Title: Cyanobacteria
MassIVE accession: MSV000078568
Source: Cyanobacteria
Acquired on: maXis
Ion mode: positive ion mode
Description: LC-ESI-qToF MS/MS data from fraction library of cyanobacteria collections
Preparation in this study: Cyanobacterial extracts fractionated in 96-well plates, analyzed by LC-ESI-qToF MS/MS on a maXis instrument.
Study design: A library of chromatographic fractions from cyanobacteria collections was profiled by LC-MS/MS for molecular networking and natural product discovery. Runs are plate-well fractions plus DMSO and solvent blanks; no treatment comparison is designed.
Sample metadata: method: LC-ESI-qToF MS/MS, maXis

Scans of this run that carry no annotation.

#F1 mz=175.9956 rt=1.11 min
mz: [90.983,97.995,99.001,99.899,99.987,101.005,106.999,107.998,116.006,125.013,126.014,130.005,133.077,134.957,134.975,137.002,137.052,138.999,144.993,146.008,147.003,157.018]
RelativeIntensity: [9,38,9,9,8,47,89,9,85,17,8,8,8,9,11,74,9,9,10,100,16,9]

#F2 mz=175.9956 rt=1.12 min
mz: [74.012,89.980,97.995,101.003,107.000,108.998,116.006,116.971,117.004,121.931,125.011,136.034,137.000,138.000,139.982,140.960,146.007,148.003,149.053,156.964,158.119,160.079]
RelativeIntensity: [8,8,25,39,31,7,60,7,16,7,12,6,67,14,8,6,100,13,7,8,10,6]

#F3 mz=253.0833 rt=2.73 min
mz: [134.984,139.076,153.055,158.063,162.047,185.044,185.120,186.118,191.140,193.085,197.073,200.112,207.090,209.111,217.104,219.102,222.007,225.092,226.064,239.043,251.125,251.163]
RelativeIntensity: [31,34,61,26,32,26,30,29,49,26,30,27,27,26,30,68,27,27,31,29,100,45]

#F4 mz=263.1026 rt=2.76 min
mz: [110.980,129.058,133.090,143.031,143.073,157.055,159.032,171.068,174.174,183.138,185.115,186.118,187.028,192.016,192.093,193.071,215.072,217.049,220.096,226.105,241.860,243.099]
RelativeIntensity: [4,5,4,5,8,5,4,16,5,5,100,13,4,5,5,5,5,5,6,6,4,5]

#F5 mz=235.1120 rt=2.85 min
mz: [117.070,131.943,145.103,147.078,158.064,159.051,162.123,163.044,171.039,173.129,180.150,182.123,185.046,193.030,197.071,200.136,205.047,209.078,214.068,229.950,233.078,233.115]
RelativeIntensity: [50,57,59,67,58,74,50,52,54,54,54,62,51,95,62,56,62,62,55,54,61,100]

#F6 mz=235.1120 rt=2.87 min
mz: [99.077,128.015,133.100,144.043,157.090,158.089,160.137,161.131,163.112,163.931,173.063,176.972,187.119,193.031,193.092,194.976,195.099,202.066,204.105,207.100,233.077,233.109]
RelativeIntensity: [72,39,38,38,34,42,41,37,35,45,36,42,52,40,42,35,35,38,37,35,100,92]

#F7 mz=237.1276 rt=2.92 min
mz: [105.068,106.073,108.999,111.080,115.951,117.896,124.050,130.040,147.092,152.998,161.018,178.097,178.998,179.114,180.145,208.104,214.030,221.109,221.997,229.827,232.950,235.128]
RelativeIntensity: [28,30,28,33,27,28,27,28,34,32,35,30,30,33,27,28,28,35,28,33,28,100]

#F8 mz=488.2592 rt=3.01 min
mz: [124.041,182.046,191.112,203.049,229.085,249.145,255.154,258.112,269.124,293.140,297.132,300.093,300.148,365.366,373.231,377.193,401.158,413.267,470.291,471.291,485.234,486.242]
RelativeIntensity: [41,45,41,39,41,39,44,39,41,40,43,40,39,50,39,42,44,65,100,58,52,50]

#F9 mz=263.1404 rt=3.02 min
mz: [105.071,115.075,123.024,137.092,141.067,162.062,162.092,169.028,175.130,183.136,185.113,189.054,190.027,199.096,205.121,207.095,213.070,221.064,246.171,250.059,253.142,261.135]
RelativeIntensity: [100,65,49,54,52,51,52,71,52,66,71,56,58,55,56,58,49,52,65,55,60,57]

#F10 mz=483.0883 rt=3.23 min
mz: [139.071,141.947,153.017,166.009,170.012,180.077,208.106,234.112,250.183,253.140,253.209,254.143,255.158,255.192,291.198,303.140,311.140,353.207,480.202,480.281,481.066,481.206]
RelativeIntensity: [16,8,7,8,7,8,7,8,7,100,9,18,23,8,7,7,8,7,7,9,8,9]

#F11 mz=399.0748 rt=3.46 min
mz: [139.035,141.081,148.178,163.038,175.082,183.108,191.068,193.075,201.038,207.064,207.144,224.232,249.038,249.170,287.077,311.041,313.077,319.193,323.109,323.151,365.111,397.223]
RelativeIntensity: [15,17,18,18,18,15,15,17,16,31,15,18,15,17,17,16,18,32,20,17,15,100]

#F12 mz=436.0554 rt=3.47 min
mz: [160.120,163.041,186.945,193.053,199.164,207.062,209.991,233.050,237.075,239.165,275.105,279.089,301.166,335.103,356.076,357.174,373.079,384.318,394.127,394.811,403.113,403.177]
RelativeIntensity: [45,38,51,39,52,100,45,51,83,39,44,40,47,41,37,37,45,37,61,43,38,38]

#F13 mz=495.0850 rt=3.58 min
mz: [139.070,149.032,181.086,216.761,217.122,223.159,236.092,241.102,283.150,288.918,297.148,312.328,325.970,330.147,336.110,342.918,353.249,376.963,448.143,459.017,485.696,493.309]
RelativeIntensity: [78,81,74,78,74,81,88,78,81,86,81,83,100,84,78,79,91,74,74,90,95,98]

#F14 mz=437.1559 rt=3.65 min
mz: [126.073,153.053,159.113,161.087,165.130,197.128,197.154,219.050,220.935,225.092,264.051,307.697,315.060,324.145,349.226,357.206,360.916,368.226,379.184,391.227,420.142,435.226]
RelativeIntensity: [98,72,82,81,91,72,82,84,96,75,74,100,84,74,88,74,84,88,82,77,79,77]

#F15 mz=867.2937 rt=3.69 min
mz: [190.940,349.089,412.963,421.266,437.192,453.167,454.169,455.162,456.170,520.872,552.317,572.151,746.136,753.338,790.010]
RelativeIntensity: [7,5,4,4,12,100,32,7,5,4,4,4,4,5,4]

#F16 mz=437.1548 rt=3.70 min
mz: [119.086,121.047,153.053,197.048,205.066,206.888,207.062,232.952,251.176,269.120,287.916,297.076,330.214,330.948,356.091,378.004,382.361,387.217,391.142,404.236,417.220,421.274]
RelativeIntensity: [96,82,86,86,84,86,92,94,94,98,90,94,86,80,100,80,80,92,84,98,90,96]

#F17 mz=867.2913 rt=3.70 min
mz: [176.173,423.196,437.191,453.167,454.171,455.167,495.154]
RelativeIntensity: [5,5,18,100,37,11,4]

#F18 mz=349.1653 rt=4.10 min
mz: [133.070,138.029,154.989,163.117,209.132,222.988,230.110,237.006,243.036,263.064,271.234,272.119,273.111,281.067,282.098,287.080,303.226,309.174,314.200,329.152,346.293,347.188]
RelativeIntensity: [63,81,72,67,98,63,73,63,82,73,70,81,79,64,67,63,63,100,67,72,73,67]

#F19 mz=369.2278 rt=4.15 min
mz: [113.101,150.099,167.066,167.854,199.098,221.120,225.145,227.074,249.143,254.105,270.984,281.159,283.187,295.188,296.192,300.161,321.076,329.065,349.201,351.254,366.259,367.250]
RelativeIntensity: [13,11,21,11,11,12,12,13,13,13,13,13,11,100,29,13,14,13,13,26,13,19]

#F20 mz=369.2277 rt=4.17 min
mz: [151.113,169.081,197.031,215.128,218.862,221.152,250.086,253.178,254.187,257.108,263.735,282.141,283.185,289.169,293.211,295.187,295.237,296.191,307.189,315.209,351.245,360.263]
RelativeIntensity: [22,25,20,25,18,21,21,52,45,24,24,19,39,32,30,100,20,40,20,19,41,22]

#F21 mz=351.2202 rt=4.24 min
mz: [149.028,162.976,165.092,185.098,202.121,221.095,223.121,239.172,241.007,257.079,271.173,276.841,299.078,301.219,302.225,303.232,311.082,313.138,315.194,326.010,333.172,349.197]
RelativeIntensity: [7,8,8,8,10,8,8,8,9,8,8,8,10,8,8,8,9,9,8,8,10,100]

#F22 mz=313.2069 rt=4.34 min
mz: [130.039,151.105,162.982,184.993,199.129,203.105,211.113,215.031,229.199,230.103,230.898,232.916,239.238,240.103,266.983,275.199,278.118,293.222,294.216,303.174,311.202,311.311]
RelativeIntensity: [35,38,44,52,46,38,59,43,36,46,37,37,36,35,41,35,39,100,65,41,36,42]

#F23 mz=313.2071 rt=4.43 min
mz: [136.974,139.076,143.098,149.135,150.059,158.990,159.111,172.947,207.031,210.010,211.130,225.221,234.187,244.940,256.094,279.231,288.922,294.916,295.227,302.045,311.123,311.219]
RelativeIntensity: [39,39,49,40,44,39,52,50,45,41,41,46,43,39,43,100,45,42,39,49,39,69]

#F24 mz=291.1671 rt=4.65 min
mz: [139.036,140.113,141.163,142.125,142.908,160.144,168.006,171.134,185.047,191.001,195.131,201.127,205.015,211.027,214.020,220.215,233.162,245.021,250.190,270.143,289.124,289.178]
RelativeIntensity: [60,100,54,50,57,51,51,56,52,62,63,68,61,68,50,52,58,64,61,56,56,95]

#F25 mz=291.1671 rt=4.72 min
mz: [98.065,127.099,132.989,140.110,143.084,149.130,160.133,161.100,167.113,175.005,179.144,195.106,219.174,229.066,229.199,231.146,250.947,257.138,275.213,287.029,289.146,289.184]
RelativeIntensity: [55,51,56,62,72,51,100,67,53,51,53,48,54,51,48,72,59,60,54,59,54,94]

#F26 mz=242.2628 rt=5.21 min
mz: [117.075,119.996,124.017,140.157,155.110,156.959,162.972,168.827,169.010,171.076,174.029,197.061,201.186,218.138,221.987,235.833]
RelativeIntensity: [50,36,44,34,41,36,100,35,38,51,41,32,33,36,31,29]

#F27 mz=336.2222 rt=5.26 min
mz: [132.988,158.028,195.116,198.040,206.115,207.119,207.162,208.108,208.128,221.133,225.125,244.034,255.737,269.194,275.149,294.919,294.960,314.064,317.154,317.877,318.241,319.074]
RelativeIntensity: [5,5,7,5,100,12,8,6,5,6,5,6,7,6,5,5,5,7,6,5,8,5]

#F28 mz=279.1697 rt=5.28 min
mz: [100.071,109.101,113.094,135.117,147.114,159.115,179.181,181.121,184.168,195.141,206.095,209.154,219.098,221.118,225.151,237.141,246.229,252.928,261.226,268.049,277.140,277.180]
RelativeIntensity: [51,100,55,46,53,64,44,48,44,83,44,42,43,57,53,44,75,50,57,44,56,51]

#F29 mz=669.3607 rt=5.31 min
mz: [185.079,226.952,243.043,261.081,264.931,280.204,316.116,382.285,404.281,414.738,437.166,487.315,539.390,554.668,558.804,575.078,584.978,599.734,603.135,614.910,631.645,634.368]
RelativeIntensity: [60,77,63,70,80,87,87,83,83,68,68,77,83,97,63,85,67,75,62,73,100,67]

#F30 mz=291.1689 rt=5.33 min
mz: [95.085,135.074,136.085,144.106,160.134,190.093,194.092,195.102,195.834,214.919,234.152,263.075,271.044,273.215,274.223,277.115,280.701,289.211]
RelativeIntensity: [65,51,77,67,43,52,68,58,64,55,55,71,68,100,64,74,70,65]
